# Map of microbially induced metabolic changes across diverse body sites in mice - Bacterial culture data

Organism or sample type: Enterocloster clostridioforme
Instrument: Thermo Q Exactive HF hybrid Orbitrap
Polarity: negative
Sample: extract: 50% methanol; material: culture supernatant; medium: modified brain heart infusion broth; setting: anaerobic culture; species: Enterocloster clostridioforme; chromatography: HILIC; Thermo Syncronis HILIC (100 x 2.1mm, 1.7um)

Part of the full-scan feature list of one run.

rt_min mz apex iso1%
6.99 656.882 2.0e4 -
6.99 129.975 1.8e4 -
6.99 395.955 1.6e4 -
6.99 672.856 1.6e4 -
6.99 224.998 1.6e4 -
6.99 292.985 1.6e4 -
6.99 360.972 9.3e3 -
7.00 169.069 2.5e4 -
7.00 410.863 2.1e4 -
7.00 181.965 1.5e4 -
7.01 181.976 4.9e4 -
7.01 416.881 3.7e4 -
7.01 482.051 2.0e4 -
7.01 620.843 1.5e4 -
7.01 301.187 1.1e4 -
7.01 598.850 9.4e3 -
7.02 250.963 3.5e4 -
7.02 462.876 3.1e4 -
7.02 299.918 1.8e4 -
7.02 694.966 1.7e4 -
7.02 484.985 1.7e4 -
7.02 277.014 1.7e4 -
7.02 112.992 1.7e4 -
7.02 530.863 1.5e4 -
7.02 532.988 1.4e4 -
7.02 412.988 1.3e4 -
7.02 287.970 1.2e4 -
7.02 552.973 1.2e4 -
7.02 95.976 1.1e4 -
7.02 367.905 1.1e4 -
7.02 402.163 1.1e4 -
7.02 192.932 1.0e4 -
7.02 434.100 1.0e4 -
7.02 412.205 9.6e3 -
7.02 506.977 9.4e3 -
7.03 543.017 7.1e4 22
7.03 491.004 6.4e4 18
7.03 329.027 6.2e4 17
7.03 261.040 5.6e4 10
7.03 429.152 5.4e4 26
7.03 349.011 4.8e4 -
7.03 344.217 4.5e4 17
7.03 293.051 4.1e4 -
7.03 558.991 3.9e4 15
7.03 278.074 3.5e4 -
7.03 611.004 3.4e4 -
7.03 497.140 3.2e4 25
7.03 318.950 2.7e4 -
7.03 225.063 2.7e4 -
7.03 397.014 2.6e4 -
7.03 416.998 2.4e4 -
7.03 266.931 2.3e4 -
7.03 182.976 2.2e4 -
7.03 465.001 2.2e4 -
7.03 488.187 2.1e4 -
7.03 626.978 2.1e4 -
7.03 565.127 2.0e4 -
7.03 678.992 1.9e4 -
7.03 309.024 1.7e4 -
7.03 116.050 1.6e4 -
7.03 129.962 1.6e4 -
7.03 249.087 1.5e4 -
7.03 556.174 1.5e4 -
7.03 303.971 1.4e4 -
7.03 345.001 1.3e4 -
7.03 272.066 1.3e4 -
7.03 633.114 1.2e4 -
7.03 602.052 1.1e4 -
7.03 396.889 1.1e4 -
7.03 346.062 1.1e4 -
7.03 301.970 1.1e4 -
7.03 438.991 1.0e4 -
7.03 206.048 1.0e4 -
7.03 480.975 9.3e3 -
7.04 192.928 3.2e4 -
7.04 112.993 2.9e4 -
7.04 409.309 1.3e4 -
7.04 478.850 1.1e4 -
7.04 550.039 1.0e4 -
7.04 241.037 1.0e4 -
7.06 249.807 2.4e4 -
7.07 159.869 4.6e4 -
7.07 376.186 3.4e4 25
7.07 471.280 1.9e4 34
7.10 569.255 1.6e4 -
7.10 215.081 1.2e4 -
7.11 487.979 4.7e4 10
7.11 435.965 3.5e4 -
7.11 356.138 2.4e4 -
7.11 503.953 2.2e4 -
7.11 112.993 2.2e4 -
7.11 342.875 2.2e4 -
7.11 555.966 2.0e4 -
7.11 623.953 1.5e4 -
7.11 341.976 1.4e4 -
7.11 112.975 1.4e4 -
7.11 646.255 1.3e4 -
7.11 217.029 1.2e4 -
7.11 253.093 1.1e4 -
7.11 321.927 1.0e4 -
7.11 409.963 1.0e4 -
7.11 639.927 9.4e3 -
7.12 232.004 8.9e4 8
7.12 293.973 8.1e4 9
7.12 299.991 3.5e4 -
7.12 206.001 2.8e4 -
7.12 429.216 2.1e4 25
7.12 387.062 2.1e4 -
7.12 100.040 1.6e4 -
7.12 571.940 1.4e4 -
7.12 149.042 1.3e4 -
7.12 207.998 1.1e4 -
7.12 253.142 9.9e3 -
7.13 401.196 8.0e4 13
7.13 299.113 6.3e4 18
7.13 331.103 5.3e4 -
7.13 367.978 4.5e4 -
7.13 429.947 2.4e4 -
7.13 397.018 2.2e4 -
7.13 345.119 1.9e4 -
7.13 288.122 1.8e4 -
7.13 188.035 1.4e4 -
7.13 273.988 1.2e4 -
7.13 455.050 1.2e4 -
7.13 190.887 9.5e3 -
7.14 113.008 4.6e4 -
7.14 361.960 3.1e4 -
7.14 497.934 1.9e4 -
7.14 260.056 1.7e4 -
7.14 112.995 1.6e4 -
7.14 112.975 1.6e4 -
7.15 112.977 1.3e4 -
7.16 400.086 1.8e4 -
7.16 373.175 1.5e4 -
7.16 112.995 1.5e4 -
7.16 343.197 1.3e4 -
7.16 112.979 1.2e4 -
7.16 256.919 1.1e4 -
7.16 248.079 9.8e3 -
7.19 113.007 8.2e4 -
7.19 318.148 2.1e4 -
7.19 239.103 1.7e4 -
7.20 113.007 2.1e4 -
7.20 112.993 1.4e4 -
7.20 112.995 1.1e4 -
7.21 316.737 5.9e4 -
7.21 364.186 2.0e4 16
7.21 298.176 9.2e3 -
7.22 112.963 7.6e4 -
7.22 144.943 3.2e4 -
7.22 352.085 3.2e4 -
7.22 191.928 2.0e4 -
7.22 551.317 1.7e4 -
7.22 112.977 1.4e4 -
7.22 399.090 1.4e4 -
7.22 286.103 1.3e4 -
7.24 261.123 4.7e4 14
7.24 414.064 3.2e4 11
7.24 299.027 1.4e4 -
7.24 85.999 1.3e4 -
7.24 329.110 1.3e4 -
7.24 138.019 1.0e4 -
7.25 351.040 4.7e4 11
7.25 420.072 3.4e4 14
7.25 318.736 2.4e4 -
7.25 419.028 2.2e4 -
7.25 305.035 1.7e4 -
7.25 260.915 1.5e4 -
7.25 90.009 1.2e4 -
7.25 112.975 1.0e4 -
7.25 487.015 9.8e3 -
7.26 249.807 5.9e4 -
7.26 188.932 5.3e4 -
7.26 402.116 3.7e4 -
7.26 185.056 2.2e4 -
7.26 228.797 1.7e4 -
7.26 320.160 1.5e4 -
7.26 238.130 1.2e4 -
7.26 367.014 1.0e4 -
7.27 316.186 8.0e4 18
7.27 277.118 2.6e4 12
7.27 384.173 1.5e4 19
7.27 470.223 1.3e4 29
7.27 112.993 1.2e4 -
7.27 68.014 1.1e4 -
7.27 237.048 9.9e3 -
7.28 159.869 9.0e4 -
7.28 112.963 5.4e4 -
7.28 521.184 4.3e4 25
7.30 113.008 5.4e4 -
7.30 192.928 4.4e4 -
7.30 391.197 1.8e4 -
7.32 311.048 6.0e4 10
7.32 105.960 4.3e4 -
7.32 372.212 3.9e4 19
7.32 333.030 2.5e4 -
7.32 300.134 2.5e4 -
7.32 357.213 1.6e4 21
7.32 265.043 1.6e4 -
7.32 599.317 1.5e4 33
